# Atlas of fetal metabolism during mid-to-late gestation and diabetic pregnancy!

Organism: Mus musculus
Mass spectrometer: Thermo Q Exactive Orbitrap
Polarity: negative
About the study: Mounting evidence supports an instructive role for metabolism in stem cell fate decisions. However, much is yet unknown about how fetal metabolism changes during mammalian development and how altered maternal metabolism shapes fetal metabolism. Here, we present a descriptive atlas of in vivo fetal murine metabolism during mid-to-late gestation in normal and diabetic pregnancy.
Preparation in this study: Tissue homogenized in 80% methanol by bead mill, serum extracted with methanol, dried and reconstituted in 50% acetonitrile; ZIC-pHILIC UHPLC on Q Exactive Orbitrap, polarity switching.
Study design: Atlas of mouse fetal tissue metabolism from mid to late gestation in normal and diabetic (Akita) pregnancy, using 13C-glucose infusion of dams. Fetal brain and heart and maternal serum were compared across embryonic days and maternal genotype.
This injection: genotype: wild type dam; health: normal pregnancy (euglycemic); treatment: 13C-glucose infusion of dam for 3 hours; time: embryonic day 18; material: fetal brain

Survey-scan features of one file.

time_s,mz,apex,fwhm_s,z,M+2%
1369,354.876,5.0e4,179,-,-
1369,292.190,3.4e4,20,1,-
1369,195.904,3.2e4,20,-,-
1369,184.935,2.9e4,23,-,-
1369,272.881,2.4e4,16,-,-
1369,264.158,2.4e4,27,-,-
1369,316.042,1.8e4,58,-,-
1369,520.805,1.3e4,27,-,-
1369,172.991,1.3e4,37,-,-
1369,312.912,1.1e4,16,-,-
1369,257.238,1.1e4,124,-,-
1369,436.824,1.0e4,27,-,-
1369,316.880,8.9e3,130,-,-
1372,314.884,8.2e4,185,-,-
1372,339.197,7.4e4,23,-,-
1372,235.119,6.4e4,23,1,-
1372,312.009,5.9e4,54,-,-
1372,392.860,3.8e4,23,1,22
1372,332.894,3.1e4,185,-,-
1372,134.971,3.1e4,92,-,-
1372,414.842,2.9e4,27,-,-
1372,117.927,2.6e4,27,-,-
1372,184.950,2.6e4,54,-,-
1372,276.195,1.9e4,20,-,-
1372,156.953,1.3e4,34,-,-
1372,498.824,1.3e4,17,-,-
1372,235.132,1.2e4,16,-,-
1372,207.137,1.1e4,16,-,-
1375,406.899,1.3e5,30,1,12
1375,154.945,1.1e5,27,-,-
1375,490.870,1.0e5,23,-,-
1375,232.923,8.7e4,27,-,-
1375,173.955,8.4e4,27,1,-
1375,492.867,7.8e4,20,-,-
1375,174.953,5.9e4,27,-,-
1375,488.873,5.3e4,20,-,-
1375,494.864,3.9e4,20,-,-
1375,184.985,3.5e4,58,-,-
1375,318.902,2.7e4,20,-,-
1375,336.865,2.5e4,188,-,-
1375,207.010,2.2e4,20,-,-
1375,361.257,2.0e4,23,-,-
1375,166.075,1.9e4,62,-,-
1375,428.870,1.8e4,17,-,-
1375,166.045,1.6e4,47,-,-
1375,525.969,1.4e4,44,-,-
1375,234.148,1.3e4,20,-,-
1375,148.950,1.3e4,16,-,-
1375,233.922,1.2e4,23,-,-
1375,388.889,1.2e4,40,-,-
1375,110.998,1.2e4,13,-,-
1375,355.998,9.3e3,58,-,-
1375,171.998,9.2e3,48,-,-
1379,297.151,8.8e4,23,1,-
1379,182.991,8.2e4,27,-,-
1379,182.954,7.3e4,92,-,-
1379,189.129,6.9e4,23,-,-
1379,226.179,3.8e4,30,-,-
1379,184.988,2.9e4,27,-,-
1379,208.933,2.8e4,37,-,-
1379,316.905,2.4e4,17,-,-
1379,430.868,1.8e4,17,-,-
1379,485.130,1.8e4,23,-,-
1379,248.164,1.7e4,20,-,-
1379,278.185,1.7e4,20,-,-
1379,499.145,1.3e4,13,-,-
1379,253.143,1.3e4,16,-,-
1379,210.930,1.1e4,45,-,-
1379,199.005,8.9e3,16,-,-
1382,235.179,9.9e4,27,1,-
1382,235.951,4.4e4,37,-,-
1382,248.971,3.8e4,17,-,-
1382,272.017,3.6e4,92,-,-
1382,247.180,3.2e4,20,-,-
1382,133.064,2.4e4,20,-,-
1382,160.075,2.2e4,23,-,-
1382,236.164,1.8e4,20,-,-
1382,336.324,1.5e4,23,-,-
1382,329.286,1.5e4,23,-,-
1382,444.195,1.3e4,27,-,-
1382,308.055,1.3e4,136,-,-
1382,195.101,1.2e4,131,-,-
1382,310.900,1.2e4,31,-,-
1385,114.934,5.0e4,146,-,-
1385,163.111,3.1e4,14,-,-
1385,233.189,2.8e4,17,-,-
1385,123.900,2.3e4,52,-,-
1385,167.117,2.2e4,31,-,-
1385,105.934,2.2e4,37,-,-
1385,160.909,2.0e4,45,-,-
1385,158.909,1.8e4,31,-,-
1385,219.209,1.1e4,195,-,-
1385,222.019,9.8e3,56,-,-
1389,191.017,6.4e4,66,1,18
1389,116.932,2.1e4,117,-,-
1389,175.023,1.1e4,110,-,-
1392,182.987,9.0e4,76,-,-
1392,411.086,4.8e4,59,1,-
1392,182.979,4.3e4,27,-,-
1392,166.029,1.9e4,95,-,-
1392,432.895,9.4e3,34,-,-
1392,174.945,8.9e3,52,-,-
1396,343.061,3.3e4,63,-,-
1396,120.043,2.5e4,38,-,-
1396,167.051,1.3e4,58,-,-
1396,160.023,1.2e4,272,-,-
1396,510.872,1.2e4,48,-,-
1396,91.029,9.0e3,35,-,-
1399,484.875,1.2e4,121,-,-
1399,398.869,1.1e4,185,-,-
1399,360.885,1.1e4,98,-,-
1399,215.065,9.3e3,107,-,-
1403,186.931,2.7e4,125,-,-
1403,99.006,9.8e3,71,-,-
1406,94.989,1.9e4,98,-,-
1406,126.903,1.1e4,107,-,-
1410,224.928,1.4e4,88,-,-
1410,320.060,1.0e4,57,-,-
1414,398.018,1.8e4,132,-,-
1417,336.896,5.1e4,143,-,-
1417,182.995,3.2e4,22,-,-
1417,124.005,2.1e4,111,-,-
1417,166.045,1.8e4,59,-,-
1417,200.910,1.6e4,93,-,-
1417,167.051,1.6e4,29,-,-
1417,94.975,1.1e4,86,-,-
1421,182.936,1.1e5,83,-,-
1421,396.022,4.4e4,125,-,-
1421,182.896,3.7e4,22,-,-
1421,166.030,2.2e4,56,-,-
1421,94.969,2.0e4,73,-,-
1421,335.899,1.5e4,114,-,-
1421,136.940,1.3e4,97,-,-
1421,135.926,8.8e3,72,-,-
1424,133.012,1.0e4,232,-,-
1428,132.028,1.4e4,130,-,-
1431,182.998,1.8e4,25,-,-
1431,183.002,1.2e4,25,-,-
1431,248.580,1.1e4,140,-,-
1431,376.036,9.6e3,32,-,-
1431,111.043,9.1e3,77,-,-
1435,182.954,8.5e4,122,-,-
1435,184.936,6.9e4,132,-,-
1435,257.923,3.0e4,186,-,-
1435,278.926,1.1e4,161,-,-
1435,207.100,9.2e3,176,-,-
1439,184.951,2.9e4,118,-,-
1439,96.983,2.0e4,166,-,-
1439,109.940,1.6e4,82,-,-
1439,77.013,1.2e4,107,-,-
1439,184.925,1.1e4,79,-,-
1439,138.942,1.1e4,129,-,-
1442,94.991,8.6e4,21,-,-
1442,139.936,4.5e4,125,-,-
1442,183.029,2.8e4,22,-,-
1442,440.869,1.7e4,129,-,-
1442,169.085,1.6e4,235,-,-
1442,182.940,1.6e4,22,-,-
1442,184.993,9.6e3,25,-,-
1442,174.039,8.6e3,89,-,-
1446,136.946,2.9e4,115,-,-
1446,337.896,1.5e4,122,-,-
1446,294.177,9.1e3,192,-,-
1449,182.897,2.2e4,29,-,-
1449,166.046,1.9e4,68,-,-
1449,185.055,8.7e3,259,-,-
1453,213.013,1.4e4,266,-,-
1453,184.941,1.1e4,25,-,-
1453,99.005,1.0e4,175,-,-
1453,248.971,9.6e3,119,-,-
1453,166.037,9.0e3,22,-,-
1457,141.936,1.6e4,97,-,-
1457,137.025,1.4e4,213,-,-
1457,300.908,9.6e3,100,-,-
1460,183.027,3.2e4,29,-,-
1460,79.955,2.4e4,130,-,-
1460,185.026,1.3e4,26,-,-
1460,301.929,1.1e4,176,-,-
1460,183.002,1.0e4,58,-,-
1460,279.231,1.0e4,87,-,-
1464,242.959,2.6e4,161,-,-
1464,184.984,2.5e4,32,-,-
1464,166.029,2.2e4,58,-,-
1464,94.969,1.9e4,61,-,-
1464,374.041,1.4e4,137,-,-
1464,379.906,1.4e4,133,-,-
1464,192.068,1.0e4,86,-,-
1467,182.955,8.6e4,100,-,-
1467,182.944,3.2e4,22,-,-
1467,184.950,2.7e4,29,-,-
1467,277.929,1.9e4,200,-,-
1467,260.916,1.1e4,190,-,-
1467,100.002,8.8e3,25,-,-
1471,488.873,1.2e4,125,-,-
1475,182.997,1.9e4,11,-,-
1475,167.051,1.9e4,72,-,-
1475,200.949,1.1e4,242,-,-
1478,146.985,1.3e4,146,-,-
1478,241.070,1.2e4,161,-,-
1478,133.064,1.0e4,193,-,-
